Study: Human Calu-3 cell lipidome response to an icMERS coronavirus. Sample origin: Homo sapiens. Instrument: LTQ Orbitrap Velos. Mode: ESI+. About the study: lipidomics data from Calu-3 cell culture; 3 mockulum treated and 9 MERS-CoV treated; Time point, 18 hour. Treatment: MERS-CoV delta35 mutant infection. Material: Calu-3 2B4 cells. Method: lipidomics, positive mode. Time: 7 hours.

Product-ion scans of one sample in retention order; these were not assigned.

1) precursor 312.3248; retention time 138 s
83.0667[15.3%] 108.9062[13.4%] 123.0218[16.3%] 137.0688[9.8%] 157.0473[9.3%] 185.0070[15.7%] 194.8054[12.8%] 200.0942[14.2%] 206.1868[9.8%] 212.1851[17.0%] 214.0873[10.0%] 238.1336[22.5%] 239.1807[12.1%] 249.9355[13.9%] 253.3172[20.5%] 255.2124[25.0%] 256.0283[28.5%] 267.2928[19.6%] 268.9415[18.4%] 271.1017[69.9%] 276.3026[38.5%] 277.2977[30.6%] 284.3505[10.2%] 285.1621[13.5%] 294.2709[100.0%] 295.2278[89.7%] 295.9311[9.2%] 304.1013[9.7%]

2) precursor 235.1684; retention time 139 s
80.9163[2.9%] 97.1142[10.2%] 138.0177[9.3%] 151.0037[7.3%] 165.0920[9.2%] 175.0833[9.1%] 177.1337[19.1%] 189.2319[10.7%] 193.1086[23.8%] 199.0589[8.4%] 217.0918[100.0%] 218.1730[25.8%]

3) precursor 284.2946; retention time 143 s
122.1609[4.1%] 130.0115[3.0%] 142.0774[2.6%] 150.1605[2.1%] 151.0100[2.5%] 153.1017[3.8%] 154.0482[2.2%] 158.1250[2.2%] 177.1379[2.3%] 186.9946[3.1%] 197.2042[3.1%] 199.2190[2.7%] 223.1430[3.1%] 229.2766[6.8%] 238.2417[2.1%] 240.8488[4.4%] 242.9277[7.6%] 244.0988[2.3%] 247.2899[7.2%] 248.1936[4.7%] 249.2395[30.5%] 253.9534[2.9%] 257.0954[2.3%] 266.2618[31.6%] 267.2615[100.0%] 268.3112[3.4%]

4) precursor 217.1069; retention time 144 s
89.0758[4.4%] 115.1250[3.7%] 129.0628[8.5%] 129.9674[2.3%] 155.0667[84.4%] 157.1148[22.2%] 158.0176[19.7%] 173.1557[92.8%] 175.9652[61.0%] 194.1624[5.4%] 199.1776[100.0%] 200.2448[4.4%]

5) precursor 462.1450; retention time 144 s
245.0043[2.1%] 290.1688[2.1%] 339.3419[3.2%] 376.9604[4.2%] 377.9423[4.6%] 379.7900[2.1%] 400.0390[4.4%] 402.0857[4.6%] 402.9378[8.0%] 417.9509[7.8%] 418.8835[2.3%] 420.2500[4.1%] 427.3319[4.0%] 441.0531[4.0%] 443.8956[11.7%] 445.1378[100.0%]

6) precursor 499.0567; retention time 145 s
123.0038[7.5%] 182.9807[7.0%] 193.0353[15.8%] 284.1614[10.6%] 318.3012[9.1%] 326.2001[16.8%] 326.9507[8.2%] 366.1543[55.1%] 368.3840[7.6%] 379.3747[9.9%] 380.8716[7.9%] 382.8930[5.6%] 392.1252[11.3%] 396.9652[11.7%] 399.2289[6.9%] 439.1061[26.2%] 453.1105[27.0%] 455.0789[13.1%] 462.9471[11.1%] 469.9002[7.1%] 473.0012[22.8%] 480.0166[12.6%] 481.0341[100.0%] 481.9042[23.4%] 482.8671[14.1%] 484.8835[25.6%] 489.4566[7.0%] 490.7345[18.2%]

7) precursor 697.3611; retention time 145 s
179.0569[15.3%] 240.9727[19.9%] 295.0362[35.7%] 301.1948[25.5%] 317.3100[15.3%] 323.3146[24.7%] 365.0388[22.5%] 397.0968[12.1%] 480.0741[9.6%] 492.8764[12.3%] 512.6253[10.7%] 524.5954[11.5%] 548.0663[10.8%] 591.7355[12.6%] 612.8648[12.5%] 635.1902[11.0%] 636.8679[26.2%] 637.9955[29.2%] 640.4435[9.6%] 641.6516[13.1%] 653.2234[29.3%] 660.8475[12.0%] 665.0912[11.0%] 667.4668[15.7%] 675.0795[16.6%] 678.8036[38.2%] 680.3579[100.0%] 684.9420[21.5%]

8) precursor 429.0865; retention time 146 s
141.0904[2.0%] 207.0266[2.4%] 249.2891[3.0%] 269.0900[3.9%] 270.2544[2.4%] 271.0861[4.4%] 309.1153[2.4%] 318.8866[36.6%] 323.8989[2.9%] 325.1064[3.2%] 341.0326[100.0%] 346.8478[3.5%] 347.8106[2.2%] 351.1989[2.5%] 358.9669[10.6%] 369.0957[6.8%] 371.9914[4.6%] 373.4316[2.7%] 384.8800[5.7%] 386.0495[4.2%] 393.1553[2.0%] 398.9656[3.2%] 402.7554[3.7%] 406.2885[7.1%] 410.3175[3.7%] 411.1831[16.6%] 412.0517[4.4%]

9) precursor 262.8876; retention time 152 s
142.9384[46.1%] 164.9203[100.0%] 245.2263[3.0%] 262.8875[18.9%]

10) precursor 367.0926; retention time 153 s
164.9897[4.4%] 205.1579[2.0%] 209.1144[2.7%] 211.9530[3.7%] 233.2480[2.6%] 251.1704[4.1%] 266.9072[4.2%] 267.8385[4.3%] 268.8951[11.0%] 279.2581[4.2%] 283.3244[3.1%] 293.1850[4.9%] 295.0958[2.3%] 297.0893[2.4%] 303.3355[2.6%] 305.1594[3.1%] 307.2489[12.6%] 309.0089[100.0%] 321.3447[3.5%] 323.1515[2.2%] 326.2108[2.6%] 331.2078[7.6%] 340.1458[37.3%] 348.6711[22.4%] 349.3605[12.5%] 349.9700[10.3%] 351.0425[2.1%]

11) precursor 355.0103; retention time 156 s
103.0760[19.7%] 104.0114[6.5%] 155.0728[4.4%] 208.0905[5.4%] 211.0906[3.9%] 229.0514[7.0%] 247.1451[6.3%] 255.1554[3.7%] 257.0560[10.6%] 265.2139[4.1%] 267.0391[4.0%] 269.0428[5.7%] 276.2069[4.1%] 281.3506[5.0%] 293.1630[13.4%] 294.0552[6.1%] 294.9099[43.5%] 296.2033[2.7%] 309.1502[68.9%] 310.0374[9.1%] 311.0600[10.4%] 312.8486[3.1%] 319.1756[9.6%] 327.2379[5.0%] 336.3632[5.0%] 337.0608[100.0%] 338.1658[13.8%] 339.1216[5.8%]

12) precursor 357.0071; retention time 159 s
143.0887[7.0%] 164.9079[4.7%] 177.0840[12.1%] 198.0617[15.1%] 205.1022[5.6%] 225.1006[4.9%] 241.0439[6.6%] 242.8986[5.1%] 245.2366[15.7%] 255.0566[6.5%] 269.0161[12.4%] 273.1493[8.1%] 277.0629[16.5%] 279.2498[7.5%] 287.1402[5.5%] 295.0361[16.2%] 297.0639[36.7%] 300.3102[10.1%] 301.1586[6.1%] 311.0008[68.3%] 312.0302[17.3%] 313.8803[15.9%] 325.0808[6.1%] 328.9504[10.4%] 339.1282[100.0%] 340.2238[30.4%] 343.2556[10.9%] 348.9108[35.9%]

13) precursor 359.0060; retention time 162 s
143.0084[5.8%] 164.9599[5.4%] 171.9497[4.8%] 180.0280[7.0%] 181.1644[11.8%] 184.1035[5.6%] 198.0085[17.9%] 199.1023[13.4%] 200.0721[6.5%] 205.1536[4.5%] 207.0587[5.8%] 227.1240[6.2%] 241.1291[6.5%] 257.2612[5.2%] 279.1860[9.6%] 283.2598[4.7%] 297.0917[8.0%] 299.1147[7.2%] 300.2044[10.1%] 301.1537[5.9%] 313.1844[25.2%] 315.2267[26.1%] 327.0854[13.6%] 331.1795[5.1%] 340.2853[19.2%] 341.2464[100.0%] 342.2252[82.8%] 349.9816[23.1%]

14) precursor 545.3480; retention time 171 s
133.0851[3.9%] 201.1752[2.7%] 293.2508[2.9%] 313.1457[3.5%] 315.0883[3.7%] 351.1509[5.6%] 373.3482[3.5%] 403.8393[3.4%] 469.4126[2.7%] 481.4285[2.5%] 482.4871[3.8%] 483.4237[2.3%] 489.3562[11.1%] 499.7291[4.1%] 500.4561[4.5%] 501.4348[4.3%] 502.2799[2.7%] 509.3672[3.6%] 510.4415[6.9%] 513.2303[2.4%] 517.1694[3.7%] 526.4741[4.2%] 527.5621[100.0%] 528.4634[27.4%] 529.3911[3.7%] 533.9517[4.2%] 536.2488[16.5%] 536.9529[17.9%]

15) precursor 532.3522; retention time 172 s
319.1087[3.5%] 375.1717[100.0%] 431.2338[88.4%] 487.2967[33.6%] 532.3546[6.3%]

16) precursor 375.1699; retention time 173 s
263.0466[44.7%] 319.1089[100.0%] 375.1718[60.4%]

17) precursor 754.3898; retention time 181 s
268.0638[100.0%] 269.1550[2.4%] 351.3289[3.3%] 392.4336[6.3%] 393.2735[4.3%] 470.8594[3.4%] 481.2206[3.3%] 591.4957[2.4%] 605.1465[2.3%] 613.6608[3.2%] 655.4161[2.6%] 659.6187[2.3%] 687.5872[6.2%] 692.8334[2.2%] 694.4465[2.3%] 701.4924[5.4%] 708.4484[4.8%] 709.5833[4.8%] 716.8445[2.2%] 719.4309[24.4%] 720.4163[3.0%] 722.5577[3.5%] 736.6128[20.4%] 737.5062[67.9%] 738.3902[2.6%]

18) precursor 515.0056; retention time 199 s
104.9920[32.0%] 186.9951[100.0%] 268.9982[50.0%]

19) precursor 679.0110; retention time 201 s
310.2205[2.8%] 323.1458[3.0%] 355.2566[3.4%] 401.2046[3.5%] 427.1909[2.8%] 433.0746[3.3%] 447.3513[7.5%] 495.1809[2.6%] 514.0730[2.6%] 515.1119[100.0%] 516.9226[9.2%] 527.4579[2.6%] 531.2278[4.4%] 558.4830[2.6%] 579.5901[3.3%] 591.7095[2.6%] 596.9679[20.1%] 597.6392[5.7%] 603.5727[3.9%] 618.9913[10.1%] 621.0801[11.8%] 622.4353[6.3%] 627.9200[6.5%] 635.1113[11.9%] 641.1229[3.7%] 649.7891[12.3%] 660.9031[3.7%] 663.5514[3.5%]

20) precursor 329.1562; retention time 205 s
95.0463[2.7%] 98.9837[50.5%] 116.1365[2.2%] 121.0622[3.8%] 123.0415[41.8%] 125.0207[7.2%] 128.9531[9.7%] 137.0570[38.5%] 138.0650[7.3%] 140.1427[5.4%] 151.0748[2.5%] 164.9198[5.7%] 165.0521[7.6%] 174.9915[3.4%] 176.0656[30.0%] 181.0832[47.0%] 183.0623[40.4%] 186.9120[24.6%] 195.0985[14.5%] 197.0780[42.2%] 197.1122[4.0%] 226.8858[8.8%] 237.1087[3.8%] 239.0870[3.7%] 255.1198[100.0%] 299.1127[2.8%] 329.1561[71.6%]

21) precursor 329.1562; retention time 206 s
95.0272[2.8%] 122.9949[17.2%] 125.0480[2.5%] 135.8809[3.3%] 137.0218[24.8%] 138.1567[2.6%] 151.1384[2.0%] 152.0122[3.8%] 175.0451[4.8%] 176.0221[10.6%] 177.1609[3.7%] 179.1068[2.4%] 181.0647[19.6%] 183.0504[26.1%] 195.0739[29.3%] 196.0014[3.9%] 197.1405[26.3%] 237.1768[3.7%] 239.1407[5.1%] 251.0045[14.0%] 252.9827[37.6%] 255.1375[100.0%] 269.2640[4.0%] 271.1898[9.4%] 283.3325[3.1%] 284.2341[6.5%] 311.1899[13.8%] 312.2854[5.7%]

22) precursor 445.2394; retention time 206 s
115.8360[7.8%] 128.9532[100.0%] 137.0573[10.1%] 139.0732[10.0%] 149.1853[9.6%] 160.0241[8.0%] 164.9205[22.4%] 181.0831[59.9%] 183.0624[16.4%] 185.1603[7.6%] 195.0985[82.9%] 197.0788[12.5%] 239.1251[38.5%] 250.9173[8.1%] 253.1405[83.2%] 284.8697[28.9%] 292.8724[9.0%] 297.1662[13.1%] 306.8501[24.5%] 311.1830[32.6%] 313.1603[28.0%] 341.0173[62.7%] 354.0457[7.9%] 359.0259[28.1%] 364.8342[12.2%] 371.2028[74.3%] 427.9924[8.6%] 432.8316[8.6%]

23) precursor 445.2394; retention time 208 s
136.9779[3.0%] 181.1078[5.1%] 195.0941[23.9%] 237.1927[4.5%] 239.2147[4.9%] 253.1258[16.8%] 255.1755[3.3%] 284.8853[6.1%] 297.3350[2.1%] 306.0128[7.6%] 306.9408[2.3%] 311.2598[11.2%] 313.1936[10.6%] 327.7531[2.8%] 340.9962[9.2%] 359.9736[4.0%] 361.0670[2.4%] 371.2832[29.2%] 385.1943[4.3%] 387.2655[3.0%] 401.0854[6.2%] 427.1805[9.1%] 428.3590[11.5%] 429.1779[100.0%] 436.9612[7.0%]

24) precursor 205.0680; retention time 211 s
85.0954[8.4%] 88.0155[3.4%] 99.1044[3.5%] 107.0535[3.1%] 116.0756[12.0%] 123.0871[2.3%] 129.0932[2.6%] 133.1131[2.1%] 135.0786[9.8%] 142.0331[6.6%] 145.0692[35.6%] 146.1421[4.2%] 147.1052[6.0%] 149.1109[23.6%] 159.2085[8.6%] 163.0411[65.5%] 171.1218[3.4%] 173.1624[3.2%] 187.1785[29.2%] 188.0950[100.0%]

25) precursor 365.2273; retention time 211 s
129.1066[5.8%] 141.8384[5.6%] 185.0419[69.2%] 203.0523[100.0%] 213.0224[12.3%] 226.0451[22.6%] 226.9044[10.6%] 284.8688[17.4%]

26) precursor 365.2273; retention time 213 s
95.1232[5.6%] 98.9784[10.8%] 123.9160[6.1%] 161.8838[12.0%] 185.0791[76.1%] 195.1722[6.6%] 199.2116[8.0%] 203.0287[100.0%] 210.1530[10.5%] 212.9992[7.3%] 226.0941[36.5%] 226.9633[7.7%] 247.1335[11.9%] 248.0669[8.5%] 249.1459[19.5%] 267.9957[8.7%] 273.7327[7.1%] 284.0907[7.6%] 297.3076[8.7%] 303.3095[7.7%] 309.2419[7.3%] 310.2891[15.9%] 312.2596[15.2%] 320.3199[12.2%] 321.1329[8.8%] 330.3131[14.2%] 347.2379[83.6%] 348.2845[8.5%]

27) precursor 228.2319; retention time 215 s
95.1153[15.0%] 109.0637[11.1%] 123.1667[7.3%] 137.1439[16.2%] 151.0193[10.7%] 154.0463[8.3%] 157.1748[10.9%] 166.1888[8.8%] 167.1078[11.6%] 168.1702[23.7%] 170.0020[25.8%] 180.1025[17.0%] 182.1279[18.8%] 183.1517[16.4%] 193.1353[45.4%] 194.1603[8.0%] 199.1718[9.6%] 210.1310[90.0%] 211.1088[100.0%]

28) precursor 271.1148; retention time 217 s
82.9950[8.6%] 103.1051[14.7%] 123.0833[18.3%] 135.0900[9.4%] 136.9691[56.0%] 139.0532[36.4%] 140.0755[22.1%] 142.0870[11.2%] 152.0522[8.2%] 153.0949[12.6%] 155.0945[7.4%] 169.1167[11.2%] 171.1133[10.6%] 174.0373[14.9%] 196.0464[9.4%] 197.0518[91.9%] 199.1780[23.1%] 201.0959[9.9%] 209.0938[17.6%] 213.2190[14.3%] 216.9261[9.2%] 225.1057[30.2%] 226.8849[7.9%] 236.2310[9.5%] 239.1333[19.6%] 251.2846[21.6%] 253.2214[100.0%] 254.1708[56.6%]

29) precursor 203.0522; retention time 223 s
102.0912[62.8%] 103.0941[11.1%] 106.8943[4.8%] 150.0415[6.9%] 175.1109[8.7%] 198.9087[4.5%] 203.0526[100.0%]

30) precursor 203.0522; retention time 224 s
61.9895[29.0%] 86.0818[3.3%] 102.0349[100.0%] 103.1347[18.3%] 109.0945[4.7%] 116.0523[10.2%] 129.0036[3.3%] 131.1615[3.4%] 132.9190[2.6%] 143.0525[4.9%] 144.9580[5.4%] 146.1210[28.6%] 147.0856[6.6%] 149.9578[9.2%] 155.0011[5.2%] 157.1369[14.4%] 158.9282[2.7%] 167.1300[2.6%] 168.1823[10.5%] 173.1246[2.4%] 175.1297[14.3%] 175.8983[3.6%] 184.0326[5.7%] 185.1178[59.2%] 186.1669[27.7%]

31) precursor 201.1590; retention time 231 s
74.0322[100.0%] 82.1158[2.3%] 99.1109[2.1%] 101.9830[13.2%] 111.0026[5.8%] 111.9963[2.7%] 123.0574[13.9%] 127.9906[3.5%] 138.0529[63.7%] 145.0907[6.7%] 153.0307[8.7%] 156.0843[46.4%] 157.0848[2.5%] 168.0806[28.7%] 171.0608[61.9%] 173.0915[12.2%] 182.1957[2.7%] 183.0872[35.1%] 184.1024[15.3%]

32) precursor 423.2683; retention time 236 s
137.0949[3.7%] 154.1795[3.0%] 195.0415[2.3%] 223.1594[15.3%] 233.2379[2.7%] 236.1705[3.2%] 251.2212[2.9%] 258.3136[9.5%] 281.1674[3.2%] 291.1341[3.4%] 295.3149[3.1%] 301.2800[4.1%] 302.3089[10.4%] 309.2444[3.7%] 323.3869[3.8%] 329.2476[6.6%] 335.2347[4.0%] 338.3804[2.7%] 347.2373[3.7%] 349.0966[2.3%] 363.3380[7.9%] 365.3485[21.6%] 391.2503[2.8%] 395.7485[4.4%] 396.9105[2.9%] 405.4020[49.4%] 406.4307[14.0%] 414.8873[100.0%]

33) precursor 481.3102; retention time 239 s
99.0005[6.8%] 123.0717[18.2%] 136.9651[8.5%] 156.9012[37.7%] 161.0529[5.9%] 181.1113[9.5%] 210.0463[20.3%] 215.0513[17.9%] 249.1118[10.0%] 295.0350[23.2%] 310.2852[7.7%] 337.3948[9.5%] 349.2559[6.6%] 353.2787[23.1%] 369.1621[89.5%] 387.2013[100.0%] 397.0549[64.8%] 405.1964[64.9%] 416.1269[6.1%] 419.2939[6.2%] 423.3262[43.7%] 425.2957[9.2%] 436.6639[6.9%] 458.8454[8.9%] 462.8349[25.4%] 463.5607[45.1%] 464.4971[31.3%] 472.7772[75.5%]

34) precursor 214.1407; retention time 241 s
111.8436[0.8%] 130.0190[0.9%] 141.0002[2.2%] 154.0175[0.8%] 158.0254[1.8%] 162.9203[0.9%] 179.1062[1.8%] 186.0732[1.0%] 189.0236[1.0%] 196.1323[4.1%] 197.1175[4.0%] 197.1523[1.8%] 197.2040[1.5%] 214.1415[100.0%]

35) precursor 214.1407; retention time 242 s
84.1073[2.1%] 100.1381[2.5%] 123.0712[6.2%] 137.1068[3.6%] 139.0816[4.2%] 139.9781[10.0%] 141.1794[3.0%] 154.0998[12.8%] 156.1981[4.6%] 157.9324[9.4%] 161.0744[3.5%] 168.1141[7.6%] 169.0920[2.5%] 172.1918[3.8%] 178.2280[5.5%] 179.1303[5.9%] 182.1418[7.4%] 184.1348[3.2%] 185.0291[3.9%] 195.1323[4.1%] 196.0886[100.0%] 197.1299[48.2%]

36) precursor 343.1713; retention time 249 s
122.9571[12.5%] 136.9745[8.6%] 139.0046[2.3%] 180.9820[19.4%] 183.0003[8.7%] 193.0670[2.6%] 195.0870[12.7%] 197.1136[13.0%] 211.0181[44.8%] 213.0452[3.1%] 225.1698[2.6%] 237.1267[5.1%] 243.2001[2.8%] 251.1815[3.3%] 253.0952[2.5%] 255.0938[100.0%] 265.2128[4.3%] 269.0931[29.8%] 283.1276[15.8%] 285.1421[3.3%] 295.3073[2.7%] 296.2269[6.5%] 297.2404[3.9%] 325.0672[15.1%] 326.0631[3.4%]

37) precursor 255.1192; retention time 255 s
122.9527[15.7%] 136.9500[10.2%] 137.9879[2.5%] 140.0472[6.3%] 181.0282[25.0%] 195.0548[100.0%] 197.0266[4.0%] 199.0807[2.4%] 209.1422[2.2%] 219.1334[2.5%] 236.1939[3.2%] 237.1149[21.0%] 238.1251[4.3%]

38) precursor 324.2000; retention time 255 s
96.9437[36.8%] 128.9532[82.5%] 131.0038[53.2%] 135.8481[43.6%] 136.1068[45.7%] 167.0940[34.5%] 167.0981[35.0%] 184.8258[43.3%] 217.8230[40.3%] 229.0642[42.6%] 289.1786[99.2%] 306.1991[67.4%] 307.1903[100.0%]

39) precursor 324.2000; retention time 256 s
101.0574[4.8%] 140.0447[6.7%] 159.1429[4.6%] 172.1348[7.7%] 177.1183[4.9%] 179.1789[8.1%] 186.0479[7.9%] 193.1951[17.3%] 206.1653[6.0%] 208.0549[10.5%] 210.0811[4.6%] 222.1608[5.1%] 236.1788[5.5%] 237.1304[4.4%] 251.1564[19.5%] 253.1688[7.8%] 264.2052[7.4%] 265.2003[10.9%] 266.1914[10.9%] 267.2034[27.8%] 278.1511[8.8%] 279.2937[5.2%] 289.1542[24.0%] 292.3626[10.7%] 293.3441[4.9%] 305.3693[6.7%] 306.1815[100.0%] 307.2332[43.9%]

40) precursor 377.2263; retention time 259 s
115.1277[7.9%] 174.1410[31.3%] 175.1017[7.1%] 193.1370[7.0%] 195.1201[6.6%] 209.1955[25.9%] 219.1585[9.0%] 256.1435[10.4%] 261.2725[16.8%] 274.3105[8.1%] 285.1904[6.8%] 289.1825[6.9%] 290.1918[9.1%] 292.7950[12.3%] 295.1260[47.9%] 296.2672[7.4%] 297.1993[7.6%] 311.8398[8.7%] 316.8831[19.1%] 319.2676[7.8%] 320.2280[7.2%] 321.1673[16.2%] 333.2565[8.0%] 341.2365[6.6%] 349.2747[9.8%] 359.2447[100.0%] 360.1551[18.4%] 368.3067[18.3%]

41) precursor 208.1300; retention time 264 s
126.0911[1.0%] 146.1168[0.7%] 149.0956[0.9%] 190.1222[17.6%] 191.1260[3.5%] 208.1304[100.0%]

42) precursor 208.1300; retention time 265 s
86.0406[6.6%] 90.0964[11.1%] 107.0294[6.5%] 110.1036[5.3%] 113.0575[8.5%] 126.0488[10.3%] 132.1041[3.5%] 135.0564[2.3%] 136.0118[4.1%] 139.8559[3.7%] 141.0798[2.5%] 146.0660[2.1%] 147.1544[11.8%] 148.1161[24.5%] 150.1794[8.5%] 150.9554[4.5%] 152.0952[3.0%] 162.1284[6.4%] 165.0882[2.8%] 166.1407[6.7%] 167.0999[4.3%] 172.1056[7.1%] 173.1716[4.9%] 176.2182[12.3%] 180.1734[90.6%] 190.1283[100.0%] 191.1396[17.0%]

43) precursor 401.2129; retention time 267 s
123.0415[39.2%] 137.0571[22.8%] 138.0652[4.3%] 139.0727[9.8%] 155.0669[3.7%] 181.0831[100.0%] 183.0625[27.9%] 195.0987[73.9%] 197.0781[13.0%] 197.1140[11.9%] 209.1140[4.5%] 211.0938[11.6%] 237.1097[3.4%] 237.1456[4.2%] 239.1250[47.6%] 253.1039[4.0%] 253.1406[28.1%] 255.1194[16.4%] 255.1562[18.4%] 269.1355[28.3%] 295.1511[3.6%] 313.1616[64.3%] 313.1974[33.4%] 327.1767[25.1%] 341.1903[2.5%] 379.4013[2.5%] 383.3294[3.3%] 401.2173[57.4%]

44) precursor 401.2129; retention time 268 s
122.9719[8.9%] 136.9957[10.5%] 181.0338[25.9%] 183.0349[3.5%] 195.0255[51.0%] 197.0785[8.0%] 209.1066[2.4%] 211.0293[6.0%] 213.1000[3.4%] 227.1570[2.7%] 239.0970[14.8%] 251.1595[2.4%] 253.0944[39.4%] 255.0873[20.8%] 269.1164[20.9%] 271.1955[4.2%] 295.1424[5.8%] 313.1583[100.0%] 327.1920[46.1%] 341.2097[9.8%] 353.2191[2.8%] 355.1844[3.3%] 359.3958[3.2%] 365.4454[2.5%] 369.2808[3.4%] 383.2635[11.6%] 384.2563[3.1%] 392.8730[4.3%]

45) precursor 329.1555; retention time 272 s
95.0596[2.1%] 122.9440[9.0%] 125.0126[2.4%] 136.9444[23.6%] 137.9983[3.8%] 138.9661[9.8%] 165.0714[2.8%] 181.0062[17.9%] 182.9857[27.9%] 195.0530[13.0%] 197.0541[72.7%] 211.1385[7.4%] 237.1421[3.4%] 239.1124[5.4%] 251.0813[6.5%] 253.0118[9.0%] 255.0576[100.0%] 269.1059[23.2%] 271.1510[2.1%] 310.2455[2.2%] 311.1889[8.7%]

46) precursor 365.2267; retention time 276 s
123.0417[9.8%] 139.0294[5.6%] 174.0983[83.4%] 185.1180[10.4%] 193.0359[8.8%] 207.2430[11.3%] 221.2215[12.2%] 223.1159[5.7%] 227.1783[6.8%] 237.1196[11.7%] 247.1186[10.3%] 251.1122[16.4%] 254.2054[6.3%] 261.2594[5.8%] 265.3126[6.5%] 277.2961[21.3%] 291.1878[15.3%] 293.2856[8.0%] 303.1445[7.9%] 305.1871[38.4%] 307.2430[45.1%] 320.2143[12.6%] 329.2568[18.5%] 333.2956[6.3%] 347.2141[100.0%] 348.1631[24.5%] 348.7735[7.8%] 356.8169[6.0%]

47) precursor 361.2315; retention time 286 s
91.0811[13.1%] 136.9748[10.5%] 154.9393[9.0%] 202.0262[9.8%] 211.2068[12.8%] 213.1405[16.6%] 224.2060[7.8%] 229.0499[8.7%] 232.9677[7.3%] 239.1553[9.2%] 251.1165[19.0%] 252.0889[18.6%] 253.2106[19.7%] 255.1362[13.0%] 269.1414[15.9%] 271.1905[15.1%] 287.2456[15.1%] 298.2436[10.0%] 299.1127[10.0%] 301.2026[11.1%] 303.1883[11.6%] 315.2271[15.8%] 325.2327[14.4%] 329.3239[9.4%] 333.2986[11.5%] 343.1796[100.0%] 344.2113[8.7%] 347.3058[10.0%]

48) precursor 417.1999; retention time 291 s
128.9028[13.4%] 182.9074[10.0%] 195.0960[21.3%] 209.1599[11.0%] 211.1409[10.1%] 223.0932[6.0%] 255.1739[29.4%] 261.1573[6.2%] 269.1807[17.4%] 271.1418[13.7%] 293.2625[6.5%] 311.2230[15.4%] 325.2907[7.4%] 329.2043[97.1%] 332.3864[12.5%] 335.2074[8.2%] 343.2676[26.2%] 357.2827[20.3%] 358.2628[7.8%] 359.2763[11.1%] 361.2750[9.2%] 363.6939[7.9%] 371.2208[10.8%] 385.2281[24.9%] 398.4396[10.4%] 399.3425[100.0%] 400.3591[11.2%] 409.1246[10.3%]

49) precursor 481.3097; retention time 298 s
99.0000[6.2%] 122.9807[12.1%] 137.0845[4.9%] 139.0258[3.8%] 140.9751[4.0%] 154.9663[4.0%] 156.9587[23.7%] 179.0906[3.2%] 181.0282[11.8%] 196.9896[4.3%] 198.9762[2.5%] 213.1306[4.1%] 215.0574[15.1%] 237.1845[2.7%] 295.2528[3.1%] 349.2532[3.8%] 353.2690[7.4%] 369.1353[37.8%] 371.3414[5.7%] 387.2130[51.6%] 393.1731[6.4%] 399.2423[2.6%] 405.1869[100.0%] 407.3416[2.7%] 421.1378[16.4%] 422.4097[6.8%] 423.2860[78.6%] 463.2962[16.8%]

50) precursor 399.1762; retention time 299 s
123.0062[10.6%] 137.0011[4.9%] 193.0208[20.4%] 195.0032[17.3%] 197.0311[6.3%] 207.0829[9.6%] 209.0923[6.6%] 225.1461[13.2%] 237.1661[6.2%] 251.1287[15.0%] 253.1870[10.1%] 255.1898[32.7%] 264.2011[6.4%] 267.1476[23.4%] 283.2504[6.2%] 297.1972[5.5%] 299.1507[21.4%] 307.1255[9.7%] 311.2195[50.3%] 325.2250[30.2%] 339.1398[14.3%] 341.2808[11.8%] 353.3098[7.7%] 367.2765[7.8%] 380.4631[9.3%] 381.2569[37.5%] 382.3727[22.5%] 399.1817[100.0%]

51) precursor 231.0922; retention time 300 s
101.0413[4.4%] 105.0862[4.9%] 107.1187[5.4%] 111.0668[4.2%] 113.1457[7.9%] 115.1070[11.5%] 123.1224[5.2%] 128.0925[9.6%] 135.0756[3.4%] 149.0457[5.6%] 157.1236[4.7%] 159.0796[5.7%] 161.1827[12.0%] 169.1522[5.1%] 170.1717[5.6%] 171.1425[15.6%] 173.1255[8.6%] 175.0762[51.3%] 175.9909[5.6%] 184.1854[5.4%] 185.1494[29.8%] 188.9802[30.1%] 190.0602[4.2%] 196.1408[3.5%] 203.1512[41.2%] 212.2183[5.9%] 213.1420[71.9%] 214.2589[100.0%]
